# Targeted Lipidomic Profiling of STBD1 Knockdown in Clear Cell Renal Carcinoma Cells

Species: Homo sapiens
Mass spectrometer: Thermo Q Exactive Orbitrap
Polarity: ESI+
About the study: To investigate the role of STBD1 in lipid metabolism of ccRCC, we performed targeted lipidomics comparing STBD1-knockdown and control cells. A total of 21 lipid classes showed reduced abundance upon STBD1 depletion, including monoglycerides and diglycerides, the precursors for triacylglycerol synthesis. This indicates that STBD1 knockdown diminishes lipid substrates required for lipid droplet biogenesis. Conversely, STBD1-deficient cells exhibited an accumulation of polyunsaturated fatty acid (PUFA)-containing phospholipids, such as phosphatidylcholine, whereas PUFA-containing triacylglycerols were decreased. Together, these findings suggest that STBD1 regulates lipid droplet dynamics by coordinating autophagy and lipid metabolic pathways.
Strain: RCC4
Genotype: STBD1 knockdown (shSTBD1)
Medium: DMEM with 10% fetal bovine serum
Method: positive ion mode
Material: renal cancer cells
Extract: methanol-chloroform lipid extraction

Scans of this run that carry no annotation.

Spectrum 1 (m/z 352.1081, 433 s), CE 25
97.483 7
102.128 100
110.415 4
169.278 5
233.481 4

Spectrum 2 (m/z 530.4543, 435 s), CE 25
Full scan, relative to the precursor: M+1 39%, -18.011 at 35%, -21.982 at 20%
278.304 4
292.838 5
508.747 5
530.455 100

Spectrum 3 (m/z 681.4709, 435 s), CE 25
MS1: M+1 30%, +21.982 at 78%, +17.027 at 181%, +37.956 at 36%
119.086 100

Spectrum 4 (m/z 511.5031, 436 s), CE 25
75.560 18
75.912 18
97.484 100
215.835 20
253.630 20
256.263 48

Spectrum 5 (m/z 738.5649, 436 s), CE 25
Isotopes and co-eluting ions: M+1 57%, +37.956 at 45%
86.097 3
184.074 100
579.632 4

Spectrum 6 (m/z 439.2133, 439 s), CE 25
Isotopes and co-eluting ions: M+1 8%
88.113 32
102.128 100
113.015 8
133.963 8

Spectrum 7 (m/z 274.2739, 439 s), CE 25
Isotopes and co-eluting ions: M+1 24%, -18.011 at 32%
83.099 2
274.274 100

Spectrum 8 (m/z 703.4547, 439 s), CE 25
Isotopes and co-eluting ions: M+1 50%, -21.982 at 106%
140.101 3
169.143 3
184.073 26
185.077 4
186.078 4
224.762 3
257.018 3
390.669 3
537.794 3
573.393 4
703.454 100

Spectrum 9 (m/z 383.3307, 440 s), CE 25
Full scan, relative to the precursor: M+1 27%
94.039 5
215.242 5
230.283 6
309.724 5
383.330 100

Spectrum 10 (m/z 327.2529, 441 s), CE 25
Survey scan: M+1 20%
81.071 42
87.083 32
89.060 51
95.086 75
103.884 34
109.101 48
127.112 48
132.002 45
327.252 100

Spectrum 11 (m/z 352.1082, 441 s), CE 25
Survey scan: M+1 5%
84.060 6
102.128 100
168.051 6

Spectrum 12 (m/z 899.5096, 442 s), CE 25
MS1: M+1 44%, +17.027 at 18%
145.187 86
154.171 88
362.196 81
438.864 77
684.419 100

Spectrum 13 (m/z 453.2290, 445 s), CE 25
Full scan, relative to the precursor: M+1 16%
76.676 3
95.086 4
97.484 4
102.128 100

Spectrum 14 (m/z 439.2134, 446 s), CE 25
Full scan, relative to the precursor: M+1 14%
88.113 35
102.128 100
193.169 7
230.935 7

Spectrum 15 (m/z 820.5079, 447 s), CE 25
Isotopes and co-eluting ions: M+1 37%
86.097 27
146.982 62
184.074 60
228.882 10
378.363 11
448.225 14
531.268 11
540.920 12
569.451 59
575.470 13
693.442 51
752.518 100

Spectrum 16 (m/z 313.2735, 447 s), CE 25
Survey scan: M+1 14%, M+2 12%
81.071 34
89.200 22
91.575 24
95.087 24
97.480 24
97.485 32
145.609 22
313.273 100

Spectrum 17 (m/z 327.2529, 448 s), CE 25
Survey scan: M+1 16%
81.071 25
89.060 46
95.086 31
109.102 26
127.112 57
141.902 24
271.224 26
327.252 100

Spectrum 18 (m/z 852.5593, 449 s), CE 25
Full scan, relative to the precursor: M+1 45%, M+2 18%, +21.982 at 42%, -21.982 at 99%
146.982 3
184.073 5
282.987 3
283.019 100
570.550 16
592.529 5
669.485 6
852.557 17

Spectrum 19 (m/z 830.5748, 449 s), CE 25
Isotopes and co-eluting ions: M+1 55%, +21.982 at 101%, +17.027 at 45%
83.086 4
86.097 6
184.074 100
250.252 13
506.494 3
570.547 39

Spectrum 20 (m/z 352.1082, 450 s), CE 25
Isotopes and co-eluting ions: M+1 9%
84.119 6
102.128 100
163.972 6
322.296 7

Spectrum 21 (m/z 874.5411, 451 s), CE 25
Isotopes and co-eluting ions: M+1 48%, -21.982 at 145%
286.991 100
305.002 6
874.542 55

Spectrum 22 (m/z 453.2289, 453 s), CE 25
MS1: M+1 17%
102.128 100
381.404 3

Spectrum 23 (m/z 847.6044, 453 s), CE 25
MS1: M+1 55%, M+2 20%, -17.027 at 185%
141.875 9
146.982 12
299.028 10
483.998 12
570.547 100
590.769 12
779.537 15

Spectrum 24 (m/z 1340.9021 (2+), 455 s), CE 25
78.531 17
86.097 30
97.484 100
103.999 16
129.103 37
140.440 19
150.232 21
183.149 46
190.111 18
211.144 80
230.195 20
310.214 59
315.180 33
373.282 49
381.251 44
438.272 27
493.254 20
494.329 26
537.338 46
559.357 55
636.406 32
650.419 28
664.436 25
672.442 21
694.484 24
763.502 52
764.486 25
786.522 21
793.545 28
862.570 32
934.621 33
1203.300 24
1311.240 25

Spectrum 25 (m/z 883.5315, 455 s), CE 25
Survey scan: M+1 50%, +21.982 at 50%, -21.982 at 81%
80.985 5
86.097 4
92.991 4
120.091 4
126.071 4
184.074 37
185.076 5
283.019 100
378.688 5
601.516 12
623.496 7
883.521 12

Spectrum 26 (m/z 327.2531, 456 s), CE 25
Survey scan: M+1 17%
81.071 28
89.060 47
95.086 75
97.102 35
109.102 42
123.118 32
127.112 69
133.086 30
195.189 27
199.198 23
327.252 100

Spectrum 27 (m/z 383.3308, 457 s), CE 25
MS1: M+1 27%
75.924 5
188.959 5
230.880 8
234.789 6
383.330 100

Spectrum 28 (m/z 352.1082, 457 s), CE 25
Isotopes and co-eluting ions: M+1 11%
102.128 100
113.045 4
341.794 4

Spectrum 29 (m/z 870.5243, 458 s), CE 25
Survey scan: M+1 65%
86.097 31
146.982 51
230.222 6
300.031 6
502.652 6
586.037 8
597.487 11
619.470 100
743.463 61
802.538 87

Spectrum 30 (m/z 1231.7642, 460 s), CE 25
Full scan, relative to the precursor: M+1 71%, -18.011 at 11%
372.271 5
428.201 5
647.523 6
1055.109 6
1096.748 7
1117.609 14
1118.630 14
1156.654 12
1157.694 100
1158.688 12
1231.754 53

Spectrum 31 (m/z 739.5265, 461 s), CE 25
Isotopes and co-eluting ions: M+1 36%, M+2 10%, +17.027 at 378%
107.884 29
119.086 32
163.987 33
184.074 100
185.784 27
487.353 31
598.485 78

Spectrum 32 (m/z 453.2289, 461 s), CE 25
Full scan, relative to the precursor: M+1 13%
80.236 3
91.424 3
95.086 4
97.481 6
102.128 100
171.567 3
272.432 3
331.241 3

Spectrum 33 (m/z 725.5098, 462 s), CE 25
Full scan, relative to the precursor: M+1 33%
119.086 100
129.055 4
184.073 19
542.488 9
666.484 8
681.471 5

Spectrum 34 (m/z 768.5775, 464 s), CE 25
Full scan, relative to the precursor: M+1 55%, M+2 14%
88.113 100
119.086 4

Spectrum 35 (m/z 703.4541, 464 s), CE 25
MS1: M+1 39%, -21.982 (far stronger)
80.970 1
130.023 1
184.074 26
205.256 1
363.657 1
522.371 1
583.765 1
661.430 1
703.455 100

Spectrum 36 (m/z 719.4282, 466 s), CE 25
184.074 100
185.077 14
719.423 6

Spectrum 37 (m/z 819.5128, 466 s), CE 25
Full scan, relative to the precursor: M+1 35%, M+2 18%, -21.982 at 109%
91.057 5
124.938 2
162.955 3
184.073 17
264.226 2
284.178 2
463.217 10
481.229 16
509.695 2
760.445 3
796.856 2
819.512 100

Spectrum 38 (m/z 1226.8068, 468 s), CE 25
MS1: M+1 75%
203.108 5
219.174 5
259.169 100
259.197 4
336.067 7

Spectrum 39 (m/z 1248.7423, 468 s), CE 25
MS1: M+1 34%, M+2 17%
154.191 8
441.470 11
468.541 9
758.691 12
775.529 12
1215.749 100

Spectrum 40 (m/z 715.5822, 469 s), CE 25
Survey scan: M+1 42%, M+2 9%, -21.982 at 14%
146.982 1
178.885 1
178.899 1
184.073 4
574.492 2
715.583 100
